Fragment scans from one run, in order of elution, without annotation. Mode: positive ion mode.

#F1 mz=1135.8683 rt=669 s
mass_to_charge = [116.968, 195.036, 1135.868]
ab = [4, 84, 100]

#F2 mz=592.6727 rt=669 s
mass_to_charge = [284.331, 340.393, 590.777, 592.669]
ab = [1, 2, 6, 100]

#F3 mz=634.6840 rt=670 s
mass_to_charge = [284.330, 338.376, 340.400, 590.777, 592.667, 593.693, 593.956, 594.058, 594.268, 594.453, 594.636, 604.672, 617.424, 634.680]
ab = [2, 1, 2, 2, 12, 1, 1, 2, 2, 1, 1, 1, 1, 100]

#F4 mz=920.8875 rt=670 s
mass_to_charge = [563.500, 565.516, 577.516, 591.531, 593.547, 605.547, 607.563, 619.562, 621.578, 633.578, 635.594, 647.593, 649.609, 661.609]
ab = [15, 14, 20, 56, 25, 74, 15, 97, 100, 65, 9, 55, 11, 18]

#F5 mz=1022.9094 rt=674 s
mass_to_charge = [237.084, 431.112, 592.670, 687.621, 699.627, 701.637, 713.645, 786.694, 828.745, 937.809, 940.837, 1005.874, 1015.855, 1022.901]
ab = [5, 3, 56, 6, 5, 2, 2, 4, 21, 8, 7, 4, 5, 100]

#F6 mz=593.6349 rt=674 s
mass_to_charge = [284.331, 285.334, 340.393, 341.396, 591.777]
ab = [12, 10, 12, 14, 100]

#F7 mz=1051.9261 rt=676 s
mass_to_charge = [59.063, 195.036, 857.742, 966.846, 991.835, 991.871, 993.859, 1034.918, 1051.932]
ab = [4, 4, 1, 35, 2, 1, 1, 2, 100]

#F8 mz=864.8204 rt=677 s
mass_to_charge = [549.484, 563.502, 564.503, 565.517, 577.514, 579.526, 591.560, 592.669, 593.582, 605.545, 619.598, 847.806]
ab = [9, 14, 7, 59, 42, 7, 100, 4, 43, 6, 12, 11]

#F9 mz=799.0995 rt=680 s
mass_to_charge = [217.018, 369.351, 393.035, 411.045, 587.061, 605.073, 799.100]
ab = [55, 4, 4, 100, 4, 34, 14]

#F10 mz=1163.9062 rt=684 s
mass_to_charge = [116.968, 195.036, 969.870, 993.875, 1163.905]
ab = [4, 71, 2, 3, 100]

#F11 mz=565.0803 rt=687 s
mass_to_charge = [116.967, 195.036, 268.951, 310.995, 329.006, 353.045, 371.052]
ab = [4, 24, 3, 6, 12, 3, 100]

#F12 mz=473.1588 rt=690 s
mass_to_charge = [116.969, 134.979, 195.036, 237.083, 279.094, 473.154]
ab = [13, 3, 77, 100, 11, 16]

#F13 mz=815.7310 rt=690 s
mass_to_charge = [59.063, 184.074, 620.701, 621.706, 630.545]
ab = [5, 15, 15, 100, 4]

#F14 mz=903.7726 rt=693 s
mass_to_charge = [603.530, 604.534, 886.787]
ab = [53, 100, 6]

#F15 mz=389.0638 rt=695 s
mass_to_charge = [116.968, 134.978, 195.036, 371.053, 389.062]
ab = [30, 4, 100, 18, 6]

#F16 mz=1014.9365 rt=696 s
mass_to_charge = [603.529, 605.542, 631.559, 687.622, 689.637, 713.637, 715.651, 743.682, 997.905, 1014.927]
ab = [50, 3, 5, 6, 2, 3, 75, 3, 9, 100]

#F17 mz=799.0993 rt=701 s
mass_to_charge = [217.018, 411.046, 587.060, 605.071, 799.099]
ab = [57, 100, 4, 33, 17]

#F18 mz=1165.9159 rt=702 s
mass_to_charge = [116.969, 195.036, 993.887, 995.900, 1100.884, 1130.915, 1165.921]
ab = [3, 68, 2, 2, 4, 3, 100]

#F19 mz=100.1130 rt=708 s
mass_to_charge = [53.042, 55.058, 83.088, 100.114]
ab = [4, 100, 66, 46]

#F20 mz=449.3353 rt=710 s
mass_to_charge = [59.063, 83.084, 116.973, 195.035, 196.041, 197.037, 232.965, 239.001, 254.103, 255.000, 255.098, 318.985, 404.952, 449.330]
ab = [100, 4, 14, 55, 6, 35, 15, 6, 3, 6, 22, 21, 16, 72]

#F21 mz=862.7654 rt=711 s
mass_to_charge = [549.482, 561.487, 563.499, 565.518, 575.499, 577.516, 589.517, 591.532, 603.531, 845.759, 845.818, 862.778]
ab = [1, 1, 33, 2, 9, 14, 11, 8, 9, 2, 2, 100]

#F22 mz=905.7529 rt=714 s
mass_to_charge = [577.512, 578.523, 603.533, 604.534, 605.545, 606.549, 631.559, 632.565, 887.009, 888.802]
ab = [7, 8, 23, 50, 55, 100, 4, 10, 4, 8]

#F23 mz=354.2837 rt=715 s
mass_to_charge = [59.051, 59.058, 87.045, 100.114, 101.094, 103.077, 163.130, 175.133, 186.995, 268.996, 319.194, 319.237, 337.222, 354.286]
ab = [6, 4, 6, 3, 4, 44, 6, 30, 4, 5, 3, 5, 6, 100]

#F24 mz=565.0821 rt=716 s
mass_to_charge = [116.967, 195.034, 310.992, 329.005, 353.044, 371.053, 565.080]
ab = [3, 27, 5, 14, 5, 100, 11]

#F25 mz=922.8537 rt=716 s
mass_to_charge = [367.337, 369.351, 577.513, 621.557, 622.617, 623.570, 649.586, 651.600, 837.662]
ab = [5, 9, 3, 5, 3, 78, 100, 3, 3]

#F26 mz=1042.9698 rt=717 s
mass_to_charge = [575.503, 603.530, 629.546, 631.558, 657.578, 659.592, 687.624, 689.637, 715.655, 717.672, 743.685, 771.715, 1025.937, 1042.964]
ab = [2, 13, 3, 5, 2, 2, 1, 3, 6, 3, 32, 4, 3, 100]

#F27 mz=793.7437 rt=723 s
mass_to_charge = [59.063, 493.392, 521.459, 522.456, 547.453, 548.482, 549.480, 648.736, 649.731, 652.528, 735.548, 735.575, 776.630, 793.746]
ab = [22, 3, 2, 8, 2, 2, 6, 3, 2, 4, 2, 2, 2, 100]

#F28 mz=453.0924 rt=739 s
mass_to_charge = [217.018, 259.065, 453.093]
ab = [28, 100, 25]

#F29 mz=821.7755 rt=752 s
mass_to_charge = [59.064, 393.029, 521.453, 522.456, 547.471, 548.470, 549.485, 550.486, 575.502, 576.502, 578.519, 604.538, 676.768, 763.597]
ab = [37, 10, 29, 59, 17, 41, 55, 100, 16, 43, 17, 9, 21, 9]

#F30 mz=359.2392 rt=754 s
mass_to_charge = [100.113, 178.969, 196.979, 217.017, 227.061, 230.042, 238.999, 296.962, 298.955, 299.013, 299.193, 341.307, 342.096, 359.240]
ab = [1, 1, 1, 7, 1, 1, 12, 1, 1, 5, 1, 2, 18, 100]

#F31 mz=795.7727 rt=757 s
mass_to_charge = [59.064, 495.434, 496.445, 521.453, 522.457, 523.476, 524.472, 549.483, 550.468, 550.489, 552.503, 578.505, 654.563, 778.692]
ab = [58, 24, 42, 70, 88, 33, 86, 39, 24, 100, 24, 35, 33, 49]

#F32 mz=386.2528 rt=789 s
mass_to_charge = [55.057, 59.062, 83.087, 100.113, 195.037, 238.999, 265.952, 323.976, 327.076, 368.337, 369.122, 369.281, 369.349, 386.252]
ab = [5, 9, 8, 84, 5, 21, 6, 12, 20, 5, 35, 6, 41, 100]

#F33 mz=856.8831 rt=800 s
mass_to_charge = [264.269, 502.531, 530.565, 532.543, 558.593, 560.577, 588.604, 600.499, 603.025, 663.089, 761.496, 773.542, 791.550, 856.879]
ab = [4, 27, 2, 30, 31, 3, 33, 2, 2, 1, 3, 3, 3, 100]

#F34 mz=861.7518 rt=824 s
mass_to_charge = [59.062, 561.474, 562.488, 564.501, 575.494, 576.506, 578.620, 589.513, 590.519, 601.508, 604.531, 667.516, 801.432, 861.760]
ab = [5, 2, 5, 2, 1, 5, 3, 4, 5, 1, 2, 1, 2, 100]

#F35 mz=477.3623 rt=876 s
mass_to_charge = [59.063, 195.036, 217.015, 263.019, 283.220, 314.986, 347.994, 356.924, 356.969, 416.976, 417.056, 417.147, 442.324, 460.283]
ab = [100, 72, 27, 37, 31, 23, 18, 21, 17, 30, 71, 43, 22, 47]

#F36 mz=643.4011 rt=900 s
mass_to_charge = [89.060, 133.086, 177.112, 195.036, 253.085, 309.191, 373.051, 397.240, 448.990, 449.020, 567.084, 608.568, 634.890, 643.403]
ab = [4, 7, 6, 4, 2, 2, 2, 3, 3, 3, 3, 10, 15, 100]

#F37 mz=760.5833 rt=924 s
mass_to_charge = [184.073, 760.580]
ab = [22, 100]

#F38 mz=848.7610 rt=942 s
mass_to_charge = [549.483, 551.503, 575.500, 577.514, 603.529, 848.764]
ab = [36, 2, 23, 29, 8, 100]

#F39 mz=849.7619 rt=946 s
mass_to_charge = [549.483, 550.490, 552.501, 575.503, 576.502, 577.514, 578.522, 603.521, 604.536, 832.737, 849.768]
ab = [12, 22, 1, 7, 15, 8, 17, 2, 5, 1, 100]

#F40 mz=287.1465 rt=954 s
mass_to_charge = [104.993, 106.966, 113.060, 116.968, 146.912, 193.002, 194.999, 226.962, 227.016, 227.042, 252.201, 252.969, 270.279, 287.148]
ab = [17, 19, 42, 74, 23, 27, 18, 20, 20, 27, 17, 20, 27, 100]

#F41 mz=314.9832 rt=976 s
mass_to_charge = [98.977, 128.952, 184.979, 194.958, 227.020, 232.990, 254.972, 255.003, 255.049, 256.965, 271.020, 297.242, 298.243, 314.988]
ab = [11, 8, 12, 11, 11, 17, 20, 10, 7, 18, 9, 6, 7, 100]

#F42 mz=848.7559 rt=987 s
mass_to_charge = [547.472, 549.485, 551.500, 575.500, 577.515, 603.533, 848.766]
ab = [1, 36, 3, 22, 27, 7, 100]

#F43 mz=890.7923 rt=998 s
mass_to_charge = [59.063, 217.020, 589.519, 591.531, 603.529, 605.551, 617.539, 808.584, 830.801, 830.892, 830.955, 832.581, 873.795, 890.801]
ab = [3, 1, 1, 18, 8, 2, 1, 4, 2, 1, 1, 1, 2, 100]

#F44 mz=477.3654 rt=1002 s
mass_to_charge = [59.062, 195.035, 217.017, 263.020, 263.090, 269.032, 283.225, 345.104, 356.956, 416.957, 416.982, 417.063, 460.282, 477.368]
ab = [56, 37, 18, 16, 13, 16, 18, 22, 15, 17, 17, 30, 37, 100]

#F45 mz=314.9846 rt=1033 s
mass_to_charge = [59.064, 98.976, 159.033, 184.974, 194.960, 227.024, 232.933, 232.992, 254.979, 255.000, 255.046, 256.963, 274.974, 314.987]
ab = [6, 6, 7, 5, 11, 13, 6, 13, 12, 11, 9, 23, 8, 100]

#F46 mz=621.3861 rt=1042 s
mass_to_charge = [89.061, 133.086, 177.112, 217.017, 221.139, 232.983, 324.909, 427.011, 526.219, 556.272, 561.158, 603.025, 612.878, 621.391]
ab = [4, 6, 5, 4, 2, 5, 4, 23, 2, 2, 2, 14, 17, 100]

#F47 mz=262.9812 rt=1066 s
mass_to_charge = [82.999, 101.009, 101.951, 104.993, 142.977, 143.019, 143.055, 161.066, 162.006, 180.979, 203.034, 203.076, 203.113, 262.982]
ab = [13, 26, 12, 65, 7, 18, 32, 7, 7, 9, 4, 16, 18, 100]

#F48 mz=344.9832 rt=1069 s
mass_to_charge = [59.062, 104.993, 138.967, 180.979, 181.014, 199.025, 220.970, 225.003, 241.071, 262.981, 285.064, 328.081, 344.983]
ab = [4, 25, 4, 8, 32, 10, 3, 5, 5, 100, 3, 21, 81]

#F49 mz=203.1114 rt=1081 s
mass_to_charge = [82.999, 101.010, 111.007, 119.021, 119.093, 125.070, 143.017, 143.033, 143.055, 155.080, 161.068, 161.076, 161.968, 167.083]
ab = [78, 100, 24, 10, 8, 19, 35, 12, 78, 10, 14, 7, 7, 36]

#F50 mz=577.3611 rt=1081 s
mass_to_charge = [89.059, 133.084, 177.112, 195.030, 199.118, 350.909, 352.924, 374.941, 396.904, 456.846, 456.925, 456.950, 568.858, 577.358]
ab = [8, 15, 9, 5, 4, 5, 5, 14, 4, 6, 7, 25, 41, 100]

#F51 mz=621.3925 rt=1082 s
mass_to_charge = [89.060, 102.067, 131.075, 133.088, 177.110, 221.140, 243.154, 353.207, 415.259, 590.853, 604.355, 612.882, 613.374, 621.390]
ab = [8, 1, 2, 13, 6, 6, 3, 3, 2, 2, 4, 23, 5, 100]

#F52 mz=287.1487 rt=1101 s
mass_to_charge = [59.065, 106.966, 113.061, 116.970, 166.985, 167.021, 184.172, 185.005, 185.989, 252.171, 252.200, 270.212, 270.239, 287.146]
ab = [70, 50, 100, 37, 96, 28, 44, 58, 61, 28, 34, 97, 79, 73]

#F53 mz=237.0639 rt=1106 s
mass_to_charge = [88.938, 98.976, 114.953, 116.967, 134.978, 158.996, 159.033, 195.035, 219.056]
ab = [7, 28, 5, 100, 9, 15, 8, 87, 4]

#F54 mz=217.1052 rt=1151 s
mass_to_charge = [54.988, 71.954, 98.976, 114.916, 116.986, 118.086, 155.070, 157.017, 158.013, 176.022, 217.104]
ab = [8, 4, 100, 5, 3, 5, 4, 27, 45, 3, 44]

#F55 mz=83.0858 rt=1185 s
mass_to_charge = [53.040, 55.056, 56.050, 83.086]
ab = [10, 100, 8, 45]

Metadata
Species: Homo sapiens
Strain: Huh-7
Method: positive mode QTOF
Material: cultured liver cells
Study: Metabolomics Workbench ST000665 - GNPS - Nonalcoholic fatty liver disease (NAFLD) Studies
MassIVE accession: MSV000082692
